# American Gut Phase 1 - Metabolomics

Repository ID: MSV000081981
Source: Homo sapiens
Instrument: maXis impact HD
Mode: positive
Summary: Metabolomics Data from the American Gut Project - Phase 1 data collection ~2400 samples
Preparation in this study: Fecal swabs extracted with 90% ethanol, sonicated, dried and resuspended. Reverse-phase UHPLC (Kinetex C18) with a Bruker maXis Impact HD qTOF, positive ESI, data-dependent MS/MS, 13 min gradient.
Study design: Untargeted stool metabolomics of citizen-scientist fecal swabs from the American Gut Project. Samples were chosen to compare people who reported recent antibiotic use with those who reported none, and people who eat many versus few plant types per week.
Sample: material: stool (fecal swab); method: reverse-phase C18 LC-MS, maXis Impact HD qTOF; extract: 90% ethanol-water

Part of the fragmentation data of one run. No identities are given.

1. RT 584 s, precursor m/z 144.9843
- vs over 70%: 121.9679
- m 10 to 30%: 131.9631, 144.9823
- w up to 10%: 123.9952

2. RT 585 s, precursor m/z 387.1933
- vs over 70%: 387.1977
- s 30 to 70%: 385.2574
- m 10 to 30%: 341.1946
- w up to 10%: 80.9487, 100.0803, 149.0160, 260.2181, 307.1747, 340.3594, 385.3686

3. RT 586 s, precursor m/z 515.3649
- vs over 70%: 256.2614, 513.4077
- s 30 to 70%: 89.0539, 405.1838, 409.6655, 410.4570, 423.2940, 512.4103, 512.4859, 513.4648

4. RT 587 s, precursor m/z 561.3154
- vs over 70%: 559.3812
- m 10 to 30%: 310.3119, 559.5073
- w up to 10%: 124.0866, 282.2796, 327.2913, 457.2725, 498.5139, 515.3155, 558.3676

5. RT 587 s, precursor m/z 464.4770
- vs over 70%: 464.4839
- w up to 10%: 133.0723, 196.1257, 227.0486, 266.9973, 300.1349, 320.3345, 352.3091, 444.4352, 462.2225

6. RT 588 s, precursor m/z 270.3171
- vs over 70%: 270.3173
- w up to 10%: 123.1180, 156.0172

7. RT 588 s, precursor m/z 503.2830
- vs over 70%: 503.2821
- w up to 10%: 103.0375, 145.0079, 201.0338, 245.1547, 265.8554, 399.2304, 429.2750, 457.2757, 485.3446

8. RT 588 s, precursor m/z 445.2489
- vs over 70%: 443.3339
- s 30 to 70%: 399.2315, 443.2999
- m 10 to 30%: 81.0661, 189.0127, 233.1882, 341.1860, 353.2191, 397.2570, 400.2518

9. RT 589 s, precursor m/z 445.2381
- vs over 70%: 445.2401
- m 10 to 30%: 399.2355, 443.3063, 443.3363
- w up to 10%: 162.9980, 168.0625, 223.0661, 341.1930, 365.2310, 388.3515

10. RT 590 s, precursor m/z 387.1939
- vs over 70%: 387.1994
- m 10 to 30%: 385.2625
- w up to 10%: 109.1032, 129.0936, 137.0995, 283.1599, 333.9696, 340.3543, 341.1938, 342.2042

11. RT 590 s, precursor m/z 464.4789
- vs over 70%: 464.4848
- m 10 to 30%: 434.4590
- w up to 10%: 85.1012, 98.9813, 135.1185, 151.0734, 165.0404, 196.2069, 299.0603, 462.5261

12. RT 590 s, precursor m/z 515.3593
- vs over 70%: 515.3545
- w up to 10%: 121.0298, 183.1414, 208.9202, 235.1697, 414.1918, 459.3563, 473.2674, 496.9719, 512.4042

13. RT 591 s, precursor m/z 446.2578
- vs over 70%: 399.2331, 444.3423
- s 30 to 70%: 207.0355, 443.3317
- m 10 to 30%: 140.0752, 249.2287, 291.0978, 417.2379, 444.2641, 444.2931

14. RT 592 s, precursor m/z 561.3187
- vs over 70%: 559.3774, 561.3268
- m 10 to 30%: 124.0899, 515.3162, 559.5200
- w up to 10%: 171.1368, 282.1941, 310.3104, 558.4757, 559.4587

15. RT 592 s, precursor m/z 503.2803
- vs over 70%: 503.2821
- m 10 to 30%: 457.2761, 501.3284
- w up to 10%: 168.0694, 171.0126, 175.0995, 213.1873, 437.1759, 458.2729, 477.0161

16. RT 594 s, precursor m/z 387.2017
- vs over 70%: 387.1967
- s 30 to 70%: 385.2561
- m 10 to 30%: 385.2990
- w up to 10%: 140.0826, 212.0527, 216.9239, 339.3465, 341.1940, 342.1187, 354.2444

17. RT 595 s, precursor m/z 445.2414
- vs over 70%: 445.2394
- s 30 to 70%: 443.2996
- w up to 10%: 144.0086, 155.1040, 162.0502, 175.1310, 181.1604, 218.9130, 225.0403, 256.0172

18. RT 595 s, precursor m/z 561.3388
- vs over 70%: 559.3803, 561.3310
- m 10 to 30%: 310.3094, 515.3145, 559.5098
- w up to 10%: 87.0438, 258.1462, 283.2930, 364.2527, 516.3171

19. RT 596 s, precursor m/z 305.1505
- vs over 70%: 303.1422
- s 30 to 70%: 151.0743, 303.1037, 303.2817

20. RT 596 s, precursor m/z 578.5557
- vs over 70%: 578.5488
- m 10 to 30%: 203.7666, 284.2597, 532.5443, 575.3892, 576.3878, 576.4030
- w up to 10%: 117.0948, 213.0815, 533.5613

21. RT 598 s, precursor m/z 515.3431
- vs over 70%: 469.3486, 512.5251, 513.3882, 513.5142
- s 30 to 70%: 161.0220, 187.9544, 198.0216, 253.1401, 279.1392, 411.2805

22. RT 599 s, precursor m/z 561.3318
- vs over 70%: 559.3808, 561.3242
- m 10 to 30%: 282.2805, 515.3165, 559.5214
- w up to 10%: 152.1066, 203.1778, 310.3159, 437.2668, 501.2781

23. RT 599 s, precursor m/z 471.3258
- vs over 70%: 471.3314
- w up to 10%: 85.0664, 107.9662, 137.0098, 147.1155, 230.2658, 287.1934, 343.2189, 395.3143, 430.9691

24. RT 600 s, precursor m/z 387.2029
- vs over 70%: 341.1897, 385.2533
- m 10 to 30%: 80.9460, 81.0717, 216.9223, 237.9039, 322.2935, 327.2143, 373.2049, 385.1932

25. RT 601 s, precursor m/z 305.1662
- vs over 70%: 159.1365, 193.1594, 303.1482, 303.3235
- s 30 to 70%: 91.0524, 113.0578, 137.0577, 221.0204, 245.0471

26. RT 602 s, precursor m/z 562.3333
- vs over 70%: 559.3842
- s 30 to 70%: 559.5222, 560.3890, 562.3264
- m 10 to 30%: 226.9561, 264.2684, 282.2802, 515.3173, 559.1559, 559.3026

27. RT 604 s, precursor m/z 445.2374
- vs over 70%: 445.2411
- s 30 to 70%: 443.3000, 443.3372
- m 10 to 30%: 399.2357
- w up to 10%: 80.9491, 295.1869, 297.2173, 315.1492, 428.4400, 443.1472

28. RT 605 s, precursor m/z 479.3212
- vs over 70%: 98.9849, 282.2780
- s 30 to 70%: 124.9398, 131.0875, 162.9963, 259.1284, 267.1681, 276.1555, 312.9597, 476.2742

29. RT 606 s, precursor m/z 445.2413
- vs over 70%: 445.2395
- m 10 to 30%: 443.2998, 443.3457
- w up to 10%: 83.0866, 90.9741, 315.2796, 342.1877, 374.9707, 399.2443, 443.2567

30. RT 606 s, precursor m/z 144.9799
- vs over 70%: 121.9669
- m 10 to 30%: 131.9639, 144.9820
- w up to 10%: 123.9680

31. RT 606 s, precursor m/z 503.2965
- vs over 70%: 457.2755, 458.2799, 501.3478
- s 30 to 70%: 177.0897, 336.9966, 353.2246, 456.1709, 460.2818, 501.3849, 501.4651

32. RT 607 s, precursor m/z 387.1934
- vs over 70%: 385.2540
- m 10 to 30%: 109.0993, 111.1188, 219.0598, 302.9692, 306.7393, 341.1920

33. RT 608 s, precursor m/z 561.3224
- vs over 70%: 561.3242
- s 30 to 70%: 559.3792
- m 10 to 30%: 515.3278, 559.5164
- w up to 10%: 282.2776, 310.3118, 457.2813, 519.3096, 543.4410, 558.3478

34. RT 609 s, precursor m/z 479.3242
- vs over 70%: 479.3242
- w up to 10%: 217.1812, 264.1047, 267.1820, 313.1566, 359.2127, 383.2792, 409.9676, 438.9717, 476.3121

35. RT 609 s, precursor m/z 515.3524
- vs over 70%: 515.3557
- w up to 10%: 190.9003, 256.2683, 265.1645, 411.2784, 512.3323, 512.5082, 513.3130, 513.3468, 513.5147

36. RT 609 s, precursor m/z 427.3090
- vs over 70%: 171.1441, 198.0259, 270.3181, 386.9659, 425.2490, 425.2849
- s 30 to 70%: 191.1029, 384.9916, 425.4893

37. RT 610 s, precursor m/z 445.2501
- vs over 70%: 443.3008, 443.3371
- s 30 to 70%: 273.1357, 399.2418
- m 10 to 30%: 106.9682, 226.1205, 341.1905, 399.1365, 399.4420, 443.1332

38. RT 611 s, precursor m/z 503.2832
- vs over 70%: 503.2834
- w up to 10%: 116.0737, 124.0914, 198.0210, 315.9566, 341.1860, 457.2827, 501.3043, 501.3447, 501.3948

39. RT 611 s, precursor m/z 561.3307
- vs over 70%: 559.3781, 561.3242
- m 10 to 30%: 559.5200
- w up to 10%: 89.0632, 233.1892, 251.0190, 515.3413, 558.3712, 559.4620, 559.5616

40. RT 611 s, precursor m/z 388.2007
- vs over 70%: 341.1950, 388.1974
- s 30 to 70%: 298.2121, 299.0634, 342.2035, 386.2642
- m 10 to 30%: 269.0032, 329.2137, 343.2021, 371.2246

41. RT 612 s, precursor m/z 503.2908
- vs over 70%: 503.2834
- m 10 to 30%: 399.2390, 457.2849
- w up to 10%: 298.9654, 341.1984, 372.9385, 457.2424, 460.0739, 464.9648, 501.3495

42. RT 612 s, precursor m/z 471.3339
- vs over 70%: 471.3297
- w up to 10%: 90.9778, 157.1009, 181.9537, 453.3040, 468.4250, 469.2005, 469.2402, 469.3207

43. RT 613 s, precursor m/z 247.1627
- vs over 70%: 124.0880
- m 10 to 30%: 247.1641
- w up to 10%: 148.0856, 165.1100, 206.1452, 230.0153

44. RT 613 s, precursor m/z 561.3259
- vs over 70%: 559.3787, 561.3270
- m 10 to 30%: 515.3265, 559.5201
- w up to 10%: 124.0908, 310.3092, 415.2723, 513.3449, 516.3227, 559.7484

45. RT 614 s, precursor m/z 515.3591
- vs over 70%: 515.3585
- m 10 to 30%: 513.3356
- w up to 10%: 110.0645, 119.0050, 327.1433, 378.7146, 469.2895, 471.2848, 512.4755, 512.5159

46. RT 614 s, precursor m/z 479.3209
- vs over 70%: 479.3248
- w up to 10%: 124.9390, 227.1926, 232.9759, 235.1337, 441.2531, 461.3535, 465.3820, 476.2870, 477.1425

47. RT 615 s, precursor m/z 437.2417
- vs over 70%: 98.9844
- m 10 to 30%: 116.9926
- w up to 10%: 87.0423, 177.1628, 335.1793, 431.2625, 435.2240, 435.2666

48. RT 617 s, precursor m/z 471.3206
- vs over 70%: 90.9774, 117.0906, 123.0464, 173.1368, 358.0034, 385.1669
- s 30 to 70%: 169.1145, 267.0918, 331.7586, 409.1366

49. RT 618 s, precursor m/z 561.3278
- vs over 70%: 561.3227
- s 30 to 70%: 559.3812
- m 10 to 30%: 559.5167
- w up to 10%: 90.9820, 307.3229, 391.0206, 515.3231, 537.3610, 558.4083, 559.2734

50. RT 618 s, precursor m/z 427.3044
- vs over 70%: 427.3039
- m 10 to 30%: 140.9703
- w up to 10%: 90.9778, 91.9516, 171.1423, 191.1092, 205.9030, 259.1753, 336.2680, 405.9937

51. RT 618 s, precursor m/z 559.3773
- vs over 70%: 559.3826
- m 10 to 30%: 515.3146
- w up to 10%: 87.0462, 176.1322, 189.0171, 292.2279, 388.2311, 542.7843, 556.8799, 557.3111

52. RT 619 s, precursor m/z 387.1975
- vs over 70%: 387.1991
- s 30 to 70%: 385.2610
- m 10 to 30%: 341.1942, 385.2274
- w up to 10%: 82.9508, 186.9944, 225.1132, 244.1591, 315.6639, 321.1728

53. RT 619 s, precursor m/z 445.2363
- vs over 70%: 445.2394
- m 10 to 30%: 399.2342, 443.3072
- w up to 10%: 107.9664, 122.9353, 133.0877, 182.0419, 195.0477, 341.1982, 443.2680

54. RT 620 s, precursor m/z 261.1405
- vs over 70%: 90.9781
- s 30 to 70%: 133.9867, 189.0917, 204.0753

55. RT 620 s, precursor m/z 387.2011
- vs over 70%: 387.1984
- m 10 to 30%: 385.2555, 385.2983
- w up to 10%: 128.8524, 133.0854, 177.1149, 225.0448, 283.1548, 342.1903, 385.2243

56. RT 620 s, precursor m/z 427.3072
- vs over 70%: 427.3061
- m 10 to 30%: 165.0933
- w up to 10%: 90.9772, 185.0146, 227.0445, 267.1756, 286.9617, 367.2806, 371.8451, 425.3120

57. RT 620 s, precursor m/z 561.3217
- vs over 70%: 559.3784, 561.3257
- m 10 to 30%: 515.3255, 559.5151
- w up to 10%: 458.2969, 515.2930, 536.9209

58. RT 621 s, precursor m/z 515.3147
- vs over 70%: 515.3162
- m 10 to 30%: 158.9620, 177.1098, 228.2259, 256.2632, 290.9854, 469.3128, 470.8496, 513.3256, 513.4151

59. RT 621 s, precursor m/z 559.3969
- vs over 70%: 515.3296
- s 30 to 70%: 87.0441, 117.0955, 145.0983, 226.9583, 227.1285, 261.1510, 469.3069, 557.2592, 557.3504

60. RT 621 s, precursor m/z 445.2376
- vs over 70%: 445.2423
- m 10 to 30%: 443.2967
- w up to 10%: 176.0714, 310.1432, 353.2314, 360.0552, 381.3747, 387.1954, 399.2390, 443.4561
